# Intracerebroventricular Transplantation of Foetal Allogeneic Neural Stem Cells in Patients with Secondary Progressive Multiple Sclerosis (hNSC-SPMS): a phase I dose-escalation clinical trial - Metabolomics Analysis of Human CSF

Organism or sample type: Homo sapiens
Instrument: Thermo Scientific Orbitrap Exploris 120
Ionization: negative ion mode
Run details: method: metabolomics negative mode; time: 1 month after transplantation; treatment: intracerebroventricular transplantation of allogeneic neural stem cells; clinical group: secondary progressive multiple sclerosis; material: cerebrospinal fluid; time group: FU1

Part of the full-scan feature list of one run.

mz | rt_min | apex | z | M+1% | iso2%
463.0589 | 2.70 | 3.8e5 | - | - | -
68.9958 | 2.70 | 3.5e5 | - | - | -
431.0327 | 2.70 | 3.2e5 | 1 | 43 | 27
524.1117 | 2.70 | 2.4e5 | - | - | -
167.0202 | 2.70 | 2.3e5 | - | - | -
315.0579 | 2.70 | 2.1e5 | - | - | -
954.1232 | 2.70 | 1.5e5 | - | - | -
248.5817 | 2.70 | 1.2e5 | - | - | -
647.1096 | 2.70 | 1.1e5 | - | - | -
277.1843 | 2.70 | 9.4e4 | - | - | -
669.1200 | 2.70 | 9.0e4 | - | - | -
634.0579 | 2.70 | 8.9e4 | - | - | -
612.3857 | 2.70 | 7.8e4 | - | - | -
519.1036 | 2.70 | 1.1e6 | - | - | -
645.1304 | 2.70 | 3.4e5 | - | - | -
597.0809 | 2.70 | 2.9e5 | - | - | -
521.1004 | 2.70 | 2.9e5 | - | - | -
595.1018 | 2.70 | 2.7e5 | 1 | 47 | -
598.0813 | 2.70 | 2.1e5 | - | - | -
585.1273 | 2.70 | 2.0e5 | - | - | -
650.0894 | 2.70 | 1.7e5 | - | - | -
581.0498 | 2.70 | 1.7e5 | - | - | -
525.0593 | 2.70 | 1.5e5 | - | - | -
587.1238 | 2.70 | 1.1e5 | - | - | -
885.1123 | 2.70 | 1.0e5 | - | - | -
884.1118 | 2.70 | 1.0e5 | - | - | -
261.9846 | 2.70 | 9.3e4 | - | - | -
653.4584 | 2.70 | 8.2e4 | - | - | -
147.0187 | 2.70 | 7.5e4 | - | - | -
160.9373 | 2.70 | 7.1e4 | - | - | -
579.0702 | 2.70 | 6.7e4 | - | - | -
269.2487 | 2.70 | 6.1e4 | - | - | -
521.0829 | 2.71 | 1.2e6 | 1 | 34 | 22
717.1051 | 2.71 | 8.6e5 | 1 | 58 | 36
789.0350 | 2.71 | 5.3e5 | 1 | 77 | 51
649.0890 | 2.71 | 2.1e5 | - | - | -
753.1026 | 2.71 | 1.2e5 | - | - | -
168.9894 | 2.71 | 9.8e4 | - | - | -
291.2002 | 2.71 | 6.4e4 | - | - | -
609.1538 | 2.71 | 1.6e5 | - | - | -
418.3438 | 2.71 | 1.5e5 | - | - | -
571.1115 | 2.71 | 8.1e4 | - | - | -
520.1035 | 2.72 | 5.0e5 | - | - | -
647.1274 | 2.72 | 2.1e5 | - | - | -
372.2939 | 2.72 | 1.3e5 | - | - | -
377.2903 | 2.72 | 1.2e5 | - | - | -
471.2637 | 2.72 | 6.8e4 | - | - | -
114.9493 | 2.72 | 6.3e4 | - | - | -
669.2983 | 2.72 | 6.1e4 | - | - | -
610.1541 | 2.73 | 8.5e4 | - | - | -
275.0364 | 2.73 | 8.4e4 | - | - | -
611.1514 | 2.73 | 7.6e4 | - | - | -
648.1102 | 2.73 | 6.3e4 | - | - | -
807.1579 | 2.73 | 6.3e4 | - | - | -
833.1896 | 2.73 | 1.4e6 | - | - | -
557.4971 | 2.73 | 1.3e6 | 1 | 36 | -
896.1834 | 2.73 | 1.1e6 | 1 | 74 | 70
835.1878 | 2.73 | 8.0e5 | - | - | -
309.2048 | 2.73 | 6.1e5 | 1 | 22 | -
463.3277 | 2.73 | 5.6e5 | 1 | 25 | -
351.2306 | 2.73 | 4.0e5 | - | - | -
323.1895 | 2.73 | 3.8e5 | - | - | -
439.2834 | 2.73 | 3.6e5 | 1 | 19 | 17
951.1247 | 2.73 | 2.2e5 | - | - | -
646.1309 | 2.73 | 2.0e5 | - | - | -
303.2330 | 2.73 | 1.6e5 | - | - | -
449.3119 | 2.73 | 1.2e5 | - | - | -
285.1604 | 2.73 | 1.1e5 | - | - | -
317.1067 | 2.73 | 8.1e4 | - | - | -
161.0217 | 2.73 | 7.9e4 | - | - | -
657.1024 | 2.73 | 6.6e4 | - | - | -
635.4745 | 2.73 | 3.9e5 | 1 | 44 | -
702.5970 | 2.73 | 1.8e5 | - | - | -
761.5601 | 2.73 | 8.9e4 | - | - | -
128.0353 | 2.73 | 6.3e4 | - | - | -
953.1235 | 2.74 | 2.7e5 | - | - | -
952.1253 | 2.74 | 2.4e5 | - | - | -
785.0538 | 2.74 | 2.3e5 | 1 | 79 | 94
673.1501 | 2.74 | 6.3e4 | - | - | -
749.1332 | 2.74 | 1.5e5 | - | - | -
685.1151 | 2.74 | 1.4e5 | - | - | -
89.0422 | 2.74 | 6.8e4 | - | - | -
740.1037 | 2.74 | 6.7e4 | - | - | -
649.1251 | 2.74 | 6.7e4 | - | - | -
300.0257 | 2.75 | 6.8e5 | - | - | -
301.0233 | 2.75 | 4.1e5 | - | - | -
836.1876 | 2.75 | 3.8e5 | 1 | 57 | 17
725.0873 | 2.75 | 2.4e5 | 1 | 45 | 87
799.1242 | 2.75 | 1.3e5 | - | - | -
798.1265 | 2.75 | 1.3e5 | - | - | -
387.0972 | 2.75 | 1.1e5 | - | - | -
522.1006 | 2.75 | 1.0e5 | - | - | -
825.1427 | 2.75 | 8.4e4 | - | - | -
739.1026 | 2.75 | 8.1e4 | - | - | -
365.2464 | 2.75 | 8.1e4 | - | - | -
549.2900 | 2.75 | 7.3e4 | - | - | -
149.0096 | 2.75 | 1.1e6 | - | - | -
834.1901 | 2.75 | 9.4e5 | - | - | -
599.0601 | 2.75 | 2.7e5 | 1 | 48 | -
315.0579 | 2.75 | 2.4e5 | - | - | -
881.0832 | 2.75 | 2.0e5 | - | - | -
797.1264 | 2.75 | 1.5e5 | - | - | -
316.0795 | 2.75 | 1.2e5 | - | - | -
686.1155 | 2.75 | 1.1e5 | - | - | -
729.0863 | 2.75 | 1.1e5 | - | - | -
648.1283 | 2.75 | 9.5e4 | - | - | -
505.0514 | 2.75 | 6.8e4 | - | - | -
633.0576 | 2.76 | 1.4e6 | 1 | 47 | 67
166.0405 | 2.76 | 1.2e6 | - | - | -
660.0765 | 2.76 | 2.8e5 | 1 | 50 | -
160.0378 | 2.76 | 1.6e5 | - | - | -
613.0756 | 2.76 | 1.4e5 | - | - | -
317.0724 | 2.76 | 1.2e5 | - | - | -
817.1568 | 2.76 | 1.1e5 | - | - | -
226.0285 | 2.76 | 1.1e5 | - | - | -
173.0251 | 2.76 | 9.8e4 | - | - | -
955.1218 | 2.76 | 8.8e4 | - | - | -
215.0329 | 2.76 | 6.5e4 | - | - | -
584.0786 | 2.76 | 1.2e6 | 1 | 43 | 31
567.0884 | 2.76 | 9.1e5 | 1 | 51 | 37
561.0529 | 2.76 | 5.4e5 | 1 | 27 | -
242.0560 | 2.76 | 4.3e5 | - | - | -
225.0620 | 2.76 | 4.3e5 | - | - | -
92.0216 | 2.76 | 1.6e5 | - | - | -
891.2312 | 2.76 | 1.6e5 | - | - | -
892.2315 | 2.76 | 1.6e5 | 1 | 65 | -
321.0627 | 2.76 | 1.2e5 | - | - | -
150.0092 | 2.76 | 1.1e5 | - | - | -
136.8632 | 2.77 | 2.4e5 | - | - | -
876.1588 | 2.77 | 9.6e4 | - | - | -
242.0631 | 2.77 | 6.8e4 | - | - | -
149.0096 | 2.77 | 1.0e6 | - | - | -
302.9851 | 2.77 | 8.4e5 | - | - | -
595.1022 | 2.77 | 7.0e5 | 1 | 50 | 31
655.0502 | 2.77 | 5.5e5 | - | - | -
451.0573 | 2.77 | 5.5e5 | - | - | -
877.2153 | 2.77 | 4.7e5 | 1 | 78 | 68
435.0454 | 2.77 | 4.4e5 | - | - | -
316.0744 | 2.77 | 2.5e5 | - | - | -
303.9845 | 2.77 | 1.8e5 | - | - | -
657.0477 | 2.77 | 1.8e5 | - | - | -
243.0534 | 2.77 | 1.6e5 | - | - | -
241.0390 | 2.77 | 1.5e5 | - | - | -
66.0098 | 2.77 | 1.5e5 | - | - | -
151.0065 | 2.77 | 1.0e5 | - | - | -
132.8679 | 2.78 | 1.2e6 | - | - | -
216.8538 | 2.78 | 2.7e5 | - | - | -
449.0976 | 2.78 | 5.6e5 | - | - | -
119.9470 | 2.78 | 3.8e5 | - | - | -
317.0369 | 2.78 | 3.5e5 | - | - | -
579.0524 | 2.79 | 3.7e5 | - | - | -
575.1091 | 2.79 | 1.4e6 | 1 | 26 | -
683.1725 | 2.79 | 1.1e6 | 1 | 49 | -
550.1271 | 2.79 | 1.0e6 | 1 | 31 | -
511.1152 | 2.79 | 9.9e5 | - | - | -
551.1484 | 2.79 | 8.9e5 | 1 | 29 | -
99.9258 | 2.79 | 3.5e5 | - | - | -
136.8917 | 2.79 | 3.2e5 | - | - | -
147.9588 | 2.79 | 2.0e5 | - | - | -
449.0436 | 2.80 | 1.2e6 | 1 | 22 | -
134.8947 | 2.80 | 1.0e6 | - | - | -
335.2205 | 2.80 | 6.5e5 | - | - | -
583.5125 | 2.80 | 6.2e5 | - | - | -
565.1638 | 2.80 | 5.4e5 | - | - | -
905.2284 | 2.80 | 5.1e5 | - | - | -
582.1176 | 2.80 | 3.6e5 | - | - | -
549.1312 | 2.80 | 2.6e5 | - | - | -
447.0818 | 2.80 | 7.0e5 | - | - | -
661.4897 | 2.80 | 7.0e5 | - | - | -
727.6095 | 2.80 | 6.0e5 | - | - | -
470.2607 | 2.80 | 3.0e5 | - | - | -
443.2420 | 2.81 | 1.4e6 | 1 | 27 | -
441.2631 | 2.81 | 2.4e5 | - | - | -
255.2330 | 2.82 | 1.1e6 | 1 | 26 | -
149.0095 | 2.82 | 1.1e6 | - | - | -
731.0663 | 2.82 | 5.4e5 | 1 | 70 | 52
429.1947 | 2.82 | 5.0e5 | - | - | -
68.9958 | 2.82 | 4.1e5 | - | - | -
613.5416 | 2.82 | 4.0e5 | 1 | 32 | -
312.1722 | 2.82 | 2.4e5 | - | - | -
125.8995 | 2.82 | 2.0e5 | - | - | -
333.1382 | 2.82 | 1.7e5 | - | - | -
611.3294 | 2.82 | 1.4e5 | - | - | -
265.1479 | 2.82 | 4.8e5 | - | - | -
465.3073 | 2.82 | 2.2e5 | - | - | -
449.2579 | 2.82 | 2.1e5 | - | - | -
701.5214 | 2.82 | 2.0e5 | - | - | -
87.0088 | 2.82 | 1.8e5 | - | - | -
227.2018 | 2.82 | 1.5e5 | - | - | -
551.3629 | 2.82 | 1.1e5 | - | - | -
525.2017 | 2.82 | 7.5e4 | - | - | -
877.2153 | 2.82 | 6.8e5 | 1 | 86 | 73
283.2643 | 2.82 | 3.7e5 | - | - | -
248.0799 | 2.82 | 3.5e5 | - | - | -
519.3909 | 2.82 | 3.1e5 | - | - | -
611.3834 | 2.82 | 3.0e5 | - | - | -
617.4823 | 2.82 | 3.0e5 | 1 | 44 | -
749.0771 | 2.82 | 2.1e5 | 1 | 47 | -
417.3221 | 2.82 | 2.1e5 | - | - | -
423.0741 | 2.82 | 2.0e5 | - | - | -
836.1885 | 2.82 | 1.9e5 | - | - | -
387.0970 | 2.82 | 1.7e5 | - | - | -
923.3994 | 2.82 | 1.6e5 | - | - | -
171.1027 | 2.82 | 1.6e5 | - | - | -
594.3747 | 2.82 | 1.5e5 | - | - | -
896.1564 | 2.82 | 1.1e5 | - | - | -
659.0269 | 2.83 | 1.2e6 | 1 | 57 | 39
786.0541 | 2.83 | 4.6e5 | - | - | -
609.5102 | 2.83 | 2.6e5 | - | - | -
891.2310 | 2.83 | 2.5e5 | 1 | 84 | 87
588.3413 | 2.83 | 2.4e5 | - | - | -
678.5526 | 2.83 | 1.5e5 | - | - | -
817.1577 | 2.83 | 1.1e5 | - | - | -
748.1347 | 2.83 | 9.5e4 | - | - | -
141.0169 | 2.83 | 1.3e6 | - | - | -
785.0534 | 2.83 | 5.6e5 | - | - | -
787.0512 | 2.83 | 5.2e5 | 1 | 44 | -
822.1170 | 2.83 | 1.5e5 | - | - | -
885.5496 | 2.83 | 1.1e5 | - | - | -
279.2329 | 2.84 | 9.6e5 | 1 | 17 | -
639.1279 | 2.84 | 8.9e5 | - | - | -
391.3059 | 2.84 | 4.5e5 | - | - | -
136.8632 | 2.84 | 3.0e5 | - | - | -
221.1214 | 2.84 | 2.9e5 | - | - | -
858.0936 | 2.84 | 2.8e5 | - | - | -
537.0777 | 2.84 | 2.7e5 | - | - | -
641.1259 | 2.84 | 2.6e5 | - | - | -
417.3406 | 2.84 | 2.4e5 | - | - | -
366.2683 | 2.84 | 2.3e5 | - | - | -
797.1266 | 2.84 | 2.0e5 | - | - | -
216.8539 | 2.84 | 1.9e5 | - | - | -
134.8947 | 2.84 | 1.2e6 | - | - | -
136.8917 | 2.84 | 3.5e5 | - | - | -
376.2972 | 2.84 | 2.9e5 | - | - | -
636.1287 | 2.84 | 2.2e5 | - | - | -
361.2359 | 2.84 | 1.5e5 | - | - | -
799.1244 | 2.84 | 1.3e5 | - | - | -
156.9447 | 2.84 | 1.2e5 | - | - | -
134.0473 | 2.84 | 9.3e4 | - | - | -
92.0215 | 2.85 | 1.2e6 | - | - | -
613.0757 | 2.85 | 2.7e5 | - | - | -
135.8947 | 2.85 | 1.4e5 | - | - | -
115.0037 | 2.85 | 3.4e5 | - | - | -
127.0013 | 2.85 | 3.2e5 | - | - | -
323.2204 | 2.86 | 8.0e5 | - | - | -
227.0218 | 2.86 | 7.4e5 | - | - | -
299.0987 | 2.86 | 6.9e5 | - | - | -
567.0884 | 2.86 | 6.7e5 | - | - | -
93.0013 | 2.86 | 6.5e5 | - | - | -
155.0018 | 2.86 | 6.4e5 | - | - | -
571.5125 | 2.86 | 5.7e5 | - | - | -
433.0663 | 2.86 | 5.5e5 | - | - | -
74.9900 | 2.86 | 4.4e5 | - | - | -
173.0251 | 2.86 | 3.9e5 | - | - | -
859.0906 | 2.86 | 3.0e5 | - | - | -
431.0329 | 2.86 | 2.9e5 | - | - | -
481.3023 | 2.86 | 2.3e5 | - | - | -
242.2208 | 2.86 | 2.2e5 | - | - | -
715.6099 | 2.86 | 1.9e5 | - | - | -
241.0392 | 2.86 | 1.1e6 | - | - | -
321.0628 | 2.86 | 5.6e5 | - | - | -
857.0930 | 2.86 | 4.2e5 | - | - | -
595.1562 | 2.86 | 4.0e5 | - | - | -
225.0077 | 2.86 | 3.8e5 | - | - | -
805.1037 | 2.86 | 2.7e5 | - | - | -
326.1878 | 2.86 | 2.3e5 | - | - | -
724.1090 | 2.86 | 2.2e5 | - | - | -
172.9580 | 2.86 | 1.9e5 | - | - | -
275.0543 | 2.87 | 1.2e6 | - | - | -
300.0258 | 2.87 | 7.8e5 | - | - | -
126.9050 | 2.87 | 6.5e5 | - | - | -
159.9392 | 2.87 | 3.8e5 | - | - | -
103.0037 | 2.87 | 3.6e5 | - | - | -
277.0514 | 2.87 | 3.5e5 | - | - | -
597.0808 | 2.87 | 3.4e5 | - | - | -
119.9470 | 2.87 | 3.4e5 | - | - | -
99.9257 | 2.87 | 3.3e5 | - | - | -
92.9280 | 2.87 | 3.2e5 | - | - | -
725.1054 | 2.87 | 3.2e5 | - | - | -
88.0040 | 2.87 | 2.9e5 | - | - | -
723.1075 | 2.87 | 2.6e5 | - | - | -
150.0092 | 2.87 | 2.6e5 | - | - | -
649.4902 | 2.87 | 2.2e5 | - | - | -
143.9915 | 2.87 | 2.1e5 | - | - | -
596.1023 | 2.87 | 2.0e5 | - | - | -
671.1543 | 2.87 | 1.3e6 | - | - | -
703.3407 | 2.87 | 9.4e5 | 1 | 40 | -
449.0434 | 2.87 | 8.9e5 | 1 | 27 | -
612.1328 | 2.87 | 4.9e5 | - | - | -
930.1338 | 2.87 | 4.0e5 | 1 | 86 | 63
301.0233 | 2.87 | 3.9e5 | - | - | -
613.1305 | 2.87 | 3.8e5 | - | - | -
929.1321 | 2.87 | 3.7e5 | - | - | -
505.1219 | 2.87 | 3.6e5 | - | - | -
161.9136 | 2.87 | 1.9e5 | - | - | -
611.1326 | 2.87 | 7.0e5 | - | - | -
126.9647 | 2.88 | 8.5e5 | - | - | -
587.3393 | 2.88 | 6.9e5 | - | - | -
367.2618 | 2.88 | 5.8e5 | - | - | -
166.9938 | 2.88 | 2.0e5 | - | - | -
803.1060 | 2.89 | 5.1e5 | 1 | 69 | -
613.0756 | 2.89 | 3.3e5 | - | - | -
733.0650 | 2.89 | 3.0e5 | - | - | -
103.0401 | 2.89 | 2.1e5 | - | - | -
746.1373 | 2.89 | 1.8e5 | - | - | -
281.2486 | 2.89 | 1.3e5 | - | - | -
115.0401 | 2.89 | 1.1e5 | - | - | -
893.1561 | 2.89 | 1.3e6 | 1 | 86 | 61
239.0775 | 2.89 | 8.5e5 | - | - | -
449.2578 | 2.89 | 7.5e5 | - | - | -
407.2656 | 2.89 | 5.4e5 | - | - | -
701.5942 | 2.89 | 4.7e5 | 1 | 65 | -
519.3906 | 2.89 | 4.2e5 | 1 | 25 | -
593.3733 | 2.89 | 4.1e5 | 1 | 47 | -
617.4823 | 2.89 | 3.5e5 | 1 | 49 | -
465.3075 | 2.89 | 2.0e5 | - | - | -
293.1793 | 2.89 | 1.8e5 | - | - | -
469.2829 | 2.89 | 1.3e5 | - | - | -
612.3864 | 2.89 | 1.3e5 | - | - | -
898.1532 | 2.89 | 1.0e5 | - | - | -
257.1757 | 2.89 | 8.2e4 | - | - | -
151.0065 | 2.89 | 8.1e4 | - | - | -
786.6716 | 2.89 | 6.9e4 | - | - | -
533.3519 | 2.90 | 7.7e5 | 1 | 32 | -
701.5214 | 2.90 | 6.6e5 | 1 | 39 | -
283.2643 | 2.90 | 6.6e5 | - | - | -
627.5206 | 2.90 | 6.2e5 | 1 | 49 | -
253.2173 | 2.90 | 5.6e5 | - | - | -
613.5413 | 2.90 | 3.9e5 | 1 | 59 | -
803.6623 | 2.90 | 3.7e5 | - | - | -
845.6180 | 2.90 | 2.9e5 | 1 | 75 | -
583.4944 | 2.90 | 2.6e5 | 1 | 58 | -
149.0609 | 2.90 | 2.3e5 | - | - | -
611.3294 | 2.90 | 2.0e5 | - | - | -
163.0401 | 2.90 | 1.9e5 | - | - | -
551.3627 | 2.90 | 1.8e5 | - | - | -
129.0557 | 2.90 | 1.8e5 | - | - | -
806.1031 | 2.90 | 1.6e5 | - | - | -
477.0747 | 2.90 | 1.4e5 | - | - | -
157.1234 | 2.90 | 9.7e4 | - | - | -
473.3851 | 2.90 | 8.7e5 | 1 | 36 | -
701.5029 | 2.90 | 1.7e5 | - | - | -
121.0295 | 2.90 | 1.4e5 | - | - | -
585.5104 | 2.91 | 4.7e5 | 1 | 36 | -
450.2610 | 2.91 | 1.3e5 | - | - | -
299.0810 | 2.91 | 1.1e5 | - | - | -
367.2519 | 2.91 | 1.0e6 | - | - | -
537.0779 | 2.91 | 3.2e5 | 1 | 55 | -
804.6649 | 2.91 | 1.5e5 | - | - | -
284.2678 | 2.91 | 1.4e5 | - | - | -
279.2329 | 2.91 | 1.3e6 | 1 | 27 | -
132.8678 | 2.91 | 7.6e5 | - | - | -
89.0244 | 2.91 | 5.2e5 | - | - | -
609.5101 | 2.91 | 3.7e5 | 1 | 53 | -
614.0757 | 2.91 | 1.9e5 | 1 | 53 | -
535.4132 | 2.91 | 1.7e5 | - | - | -
168.9893 | 2.91 | 1.1e5 | - | - | -
159.0664 | 2.91 | 8.9e4 | - | - | -
371.0659 | 2.92 | 1.1e6 | 1 | 22 | 23
748.1471 | 2.92 | 9.2e5 | 1 | 57 | 47
445.2391 | 2.92 | 4.3e5 | - | - | -
323.2204 | 2.92 | 3.3e5 | - | - | -
677.5497 | 2.92 | 3.0e5 | - | - | -
172.9579 | 2.92 | 2.9e5 | - | - | -
870.1853 | 2.92 | 2.4e5 | 1 | 59 | -
417.3221 | 2.92 | 2.4e5 | - | - | -
312.1721 | 2.92 | 2.0e5 | - | - | -
715.6101 | 2.92 | 1.9e5 | - | - | -
957.1520 | 2.92 | 1.8e5 | 1 | 52 | -
954.1235 | 2.92 | 1.5e5 | - | - | -
340.2033 | 2.92 | 1.4e5 | - | - | -
881.0826 | 2.92 | 1.2e5 | - | - | -
895.2056 | 2.92 | 1.2e5 | - | - | -
248.5817 | 2.92 | 1.2e5 | - | - | -
92.0217 | 2.92 | 1.2e5 | - | - | -
590.3387 | 2.92 | 1.2e5 | - | - | -
663.1046 | 2.92 | 1.2e5 | - | - | -
882.0840 | 2.92 | 1.1e5 | - | - | -
317.0723 | 2.92 | 1.1e5 | - | - | -
179.0562 | 2.92 | 9.2e4 | - | - | -
167.0201 | 2.92 | 9.0e4 | - | - | -
785.6696 | 2.92 | 8.3e4 | - | - | -
71.0139 | 2.92 | 7.8e4 | - | - | -
443.2422 | 2.92 | 9.7e5 | - | - | -
867.1864 | 2.92 | 4.3e5 | - | - | -
931.1306 | 2.92 | 3.5e5 | 1 | 69 | 42
929.1328 | 2.92 | 3.5e5 | - | - | -
536.3809 | 2.92 | 2.4e5 | - | - | -
569.3287 | 2.92 | 1.8e5 | - | - | -
956.1512 | 2.92 | 1.4e5 | - | - | -
739.1024 | 2.92 | 1.3e5 | - | - | -
797.1261 | 2.92 | 1.2e5 | - | - | -
614.3582 | 2.92 | 1.2e5 | - | - | -
741.1003 | 2.92 | 1.0e5 | - | - | -
337.2054 | 2.92 | 9.6e4 | - | - | -
392.3171 | 2.93 | 7.8e4 | - | - | -
215.0329 | 2.93 | 7.3e4 | - | - | -
237.0986 | 2.93 | 7.3e4 | - | - | -
126.9359 | 2.93 | 7.2e4 | - | - | -
481.3018 | 2.93 | 6.4e4 | - | - | -
